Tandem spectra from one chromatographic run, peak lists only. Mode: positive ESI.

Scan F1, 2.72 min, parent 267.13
Mass:
249.124 231.113 221.129 250.107 203.119 235.108 124.076 249.163 222.113 109.065 204.102 235.144 194.118 232.097 207.116 239.139 207.077 133.101 119.085 161.096 110.060 135.080 178.123 223.144 178.087 95.049 208.098 222.077
relative abundance:
100 46 14 13 11 8 5 5 5 5 4 4 4 4 3 3 3 3 3 3 3 2 2 2 2 2 2 2

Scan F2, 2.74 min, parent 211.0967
Mass:
169.086 153.055 211.095 137.060 193.085 111.044 151.076 135.044 161.060 84.081 109.065 165.054 123.081 193.134 166.086 193.103 165.091 133.065 180.138 194.117 95.049 119.049 110.060 91.054 97.028 105.070 93.070 81.070
relative abundance:
100 64 33 32 32 28 18 13 9 9 7 6 6 5 5 5 4 4 4 4 4 4 3 3 3 3 3 3

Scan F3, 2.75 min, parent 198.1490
Mass:
198.149 166.123 138.091 124.112 180.102 98.097 124.076 156.102 139.075 166.087 138.127 152.107 84.081 101.060 110.060 98.060 180.137
relative abundance:
100 64 9 8 5 5 4 3 3 3 2 2 2 2 2 2 2

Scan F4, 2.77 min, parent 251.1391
Mass:
251.140 140.071 233.129 122.060 233.093 234.113 215.118 206.117 139.086 205.135 215.084 88.039 192.102 219.116 94.065 219.149 97.065 176.107 188.107 190.123 127.039 138.092 205.098 138.055 206.081 101.060 164.071 152.071
relative abundance:
100 47 17 14 13 12 9 5 5 4 3 3 3 3 3 2 2 2 2 2 2 2 2 2 2 1 1 1

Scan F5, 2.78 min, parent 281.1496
Mass:
281.150 147.092 263.139 165.103 264.123 249.123 263.104 231.113 245.128 235.145 235.111 203.119 246.111 218.118 249.087 192.102 217.134 220.097 124.076 223.115 176.107 264.087 221.092 131.086 236.128 221.130 127.039 148.076
relative abundance:
100 19 15 5 3 3 3 2 2 2 2 1 1 1 1 1 1 1 1 1 1 1 1 1 1 1 1 1

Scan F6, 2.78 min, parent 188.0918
Mass:
128.071 146.081 114.055 156.066 86.060 96.044 188.092 82.029 129.055 142.050 98.060 142.086 170.081
relative abundance:
100 85 45 39 18 16 9 5 3 3 3 3 2

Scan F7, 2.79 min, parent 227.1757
Mass:
100.112 227.175 209.165 83.086
relative abundance:
100 31 25 4

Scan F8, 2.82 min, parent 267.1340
Mass:
267.134 249.124 231.113 221.129 203.118 250.107 235.108 222.149 235.144 249.158 222.114 190.123 223.144 124.076 246.149 120.081 160.112 204.103 217.097 133.101 232.097 139.039 205.134 207.113 176.107
relative abundance:
100 56 27 7 6 4 4 3 3 2 2 2 2 2 2 2 1 1 1 1 1 1 1 1 1

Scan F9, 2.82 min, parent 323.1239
Mass:
291.098 323.123 305.112 305.149 277.118 259.072 291.132 306.098 244.097 287.101 174.055 263.105 260.091 261.124 273.123 306.136 245.096 263.139 249.125 188.106 111.044 124.076 287.137 259.106 218.081 173.096 279.134 231.077
relative abundance:
100 62 25 18 10 9 7 6 6 5 5 5 5 4 4 4 4 4 4 4 4 3 3 3 3 3 3 3

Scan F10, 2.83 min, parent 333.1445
Mass:
333.145 315.133 283.107 301.118 255.113 241.098 228.089 229.098 242.104 287.138 273.124 227.120 213.104 83.049 257.129 289.191 289.155 95.049 167.071 271.145
relative abundance:
100 46 15 13 7 7 5 4 4 3 3 3 2 1 1 1 1 1 1 1

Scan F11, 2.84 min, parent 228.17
Mass:
100.112 101.115 210.168 83.086 84.089
relative abundance:
100 93 58 4 4

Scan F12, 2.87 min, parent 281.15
Mass:
281.150 147.092 263.139 264.123 263.105 249.124 249.094 235.145 99.044 245.128 235.109 192.102 175.075 165.102 218.118 161.096 217.134 236.091 147.117 264.087 221.129 110.060 236.129
relative abundance:
100 27 6 2 2 2 1 1 1 1 1 1 1 1 1 1 1 1 1 1 1 1 1

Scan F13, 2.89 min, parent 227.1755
Mass:
100.112 227.176 209.165 83.086
relative abundance:
100 43 31 4

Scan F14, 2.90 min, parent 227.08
Mass:
100.112 209.165 83.086
relative abundance:
100 31 4

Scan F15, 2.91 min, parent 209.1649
Mass:
209.165 100.112 139.087 83.086 82.065 110.060 127.087 84.081 165.055 128.071 164.107 192.102 105.070
relative abundance:
100 98 25 24 15 14 12 4 4 3 2 2 2

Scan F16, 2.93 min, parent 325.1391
Mass:
325.140 307.129 308.112 279.133 124.076 307.167 136.076 293.114 280.119 261.123 262.107 293.150 290.102 218.118 265.119 153.103 289.115 138.091 84.081 234.113 247.107 263.140 173.096 262.073 190.122 247.144 248.093 307.090
relative abundance:
100 48 23 22 17 17 17 16 15 14 13 12 10 9 9 9 8 8 7 7 7 7 7 7 7 7 6 6

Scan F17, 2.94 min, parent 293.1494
Mass:
293.151 275.139 249.160 247.144 275.102 261.125 162.091 276.124 127.039 231.149 136.076 261.087 248.128 258.112 111.044 127.050 247.108 99.044 97.028 169.050 233.131 215.120 139.039 85.029 95.049 165.055 257.127 230.117
relative abundance:
100 15 3 3 3 3 3 3 2 2 2 2 2 2 2 2 2 2 2 1 1 1 1 1 1 1 1 1

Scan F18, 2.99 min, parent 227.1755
Mass:
100.112 227.175 209.165 83.086
relative abundance:
100 47 33 4

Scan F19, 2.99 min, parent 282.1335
Mass:
282.134 264.122 204.102 236.128 232.097 176.107 250.107 264.086 246.112 197.045 190.086 218.118 264.159 222.149 208.132 218.082 162.091 265.118 111.044 194.118 179.094 236.092 250.072 141.055 171.066 220.097 190.122 236.164
relative abundance:
100 95 18 14 13 11 11 10 9 8 8 8 7 6 6 5 5 5 5 5 4 4 4 4 4 4 3 3

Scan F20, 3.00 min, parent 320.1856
Mass:
320.186 302.143 285.096 228.085 303.136 288.146 302.175 302.100 214.070 239.091 181.050 257.101 303.104 267.087 178.087 126.055 99.044 127.039 111.044 166.050 207.065 109.065 210.076 130.086 141.054 253.070 98.060 84.081
relative abundance:
100 3 3 2 2 2 2 2 1 1 1 1 1 1 1 1 1 1 1 1 1 1 1 1 1 1 1 1

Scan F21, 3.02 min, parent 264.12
Mass:
264.123 246.112 218.118 177.102 232.098 111.044 246.149 192.115 204.101 190.123 200.107 228.103 203.094 204.138 169.051 246.077 231.090 186.091 202.123 176.107
relative abundance:
100 86 11 7 6 5 4 4 4 3 3 3 2 2 2 2 2 2 2 2

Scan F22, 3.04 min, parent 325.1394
Mass:
136.076 325.139 153.102 278.138 307.128 218.118 124.076 155.070 307.165 250.144 293.150 293.113 308.113 262.108 279.133 108.081 173.096 261.122 190.122 265.118 280.118 247.145 290.103 247.111 230.118 289.115 220.096 190.086
relative abundance:
100 59 57 42 29 20 16 16 15 14 13 12 12 11 11 11 11 9 8 8 7 6 6 6 6 6 5 5

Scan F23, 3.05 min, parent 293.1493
Mass:
293.150 275.139 162.091 261.124 275.105 233.130 247.145 249.160 139.039 219.070 248.128 85.029 276.124 124.076 136.076 122.060 134.096 215.121 230.118 120.081 208.121 261.088 247.108 249.124 111.044 95.049 243.113 159.081
relative abundance:
100 17 8 6 4 3 3 3 2 2 2 2 2 2 2 2 1 1 1 1 1 1 1 1 1 1 1 1

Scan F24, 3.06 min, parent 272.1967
Mass:
128.107 255.170 83.086 227.175 272.195 100.112 145.134 128.071 209.165 100.076 111.044 194.081 135.044 237.160 98.060 208.097 168.065 125.060
relative abundance:
100 91 34 34 16 16 16 7 6 5 5 4 3 3 3 3 3 2

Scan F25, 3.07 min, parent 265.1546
Mass:
265.154 247.144 219.149 247.115 229.134 233.128 220.133 124.076 111.044 177.103
relative abundance:
100 62 16 4 2 2 2 2 1 1

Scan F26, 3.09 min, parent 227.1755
Mass:
100.112 227.175 209.165 83.086
relative abundance:
100 47 32 4

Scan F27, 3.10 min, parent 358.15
Mass:
323.113 341.122 277.107 305.101 295.117 323.076 340.139 259.096 231.101 305.138 263.092 280.118 323.149 173.096 203.107 287.127 294.098 217.086 233.118 220.097 245.081 295.080 340.176 322.092 124.076 287.091 189.091 294.134
relative abundance:
100 82 59 54 47 30 29 28 27 26 23 21 20 19 18 18 18 17 17 17 16 16 16 16 16 16 16 16

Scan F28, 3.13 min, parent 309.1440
Mass:
309.145 265.154 291.134 247.144 230.118 202.123 135.047 277.119 160.076 248.128 292.116 263.139 218.118 162.091 291.097 113.060 177.103 231.115 138.091 180.102 273.122 140.070 264.123 246.112 291.171 245.128 249.123 134.060
relative abundance:
100 48 29 27 18 13 12 11 10 10 10 10 8 7 7 6 6 6 5 5 5 5 4 4 4 4 4 4

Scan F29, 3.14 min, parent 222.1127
Mass:
204.102 222.113 176.107 204.138 190.086 162.091 161.084 194.117 147.068 204.064 205.097 152.071 148.075 178.086 111.044
relative abundance:
100 100 25 13 10 7 7 5 3 3 3 3 3 3 2

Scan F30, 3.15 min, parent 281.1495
Mass:
281.150 263.139 249.123 264.123 263.108 236.128 120.081 235.147 231.113 221.131 246.112 124.076 138.092 218.117 189.105 249.090 161.096 237.159 190.122 97.029 222.113 203.121 175.112 119.086 147.117 176.107 204.102 99.044
relative abundance:
100 24 12 9 6 5 4 3 3 3 3 3 3 3 3 3 2 2 2 2 2 2 2 2 2 2 2 2

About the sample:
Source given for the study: environmental samples
MS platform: Q Exactive
Preparation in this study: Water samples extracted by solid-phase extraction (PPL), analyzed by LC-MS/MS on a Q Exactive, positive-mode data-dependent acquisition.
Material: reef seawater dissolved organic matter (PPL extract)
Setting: coral reef, Moorea
Extract: solid-phase extraction (PPL)
Dataset: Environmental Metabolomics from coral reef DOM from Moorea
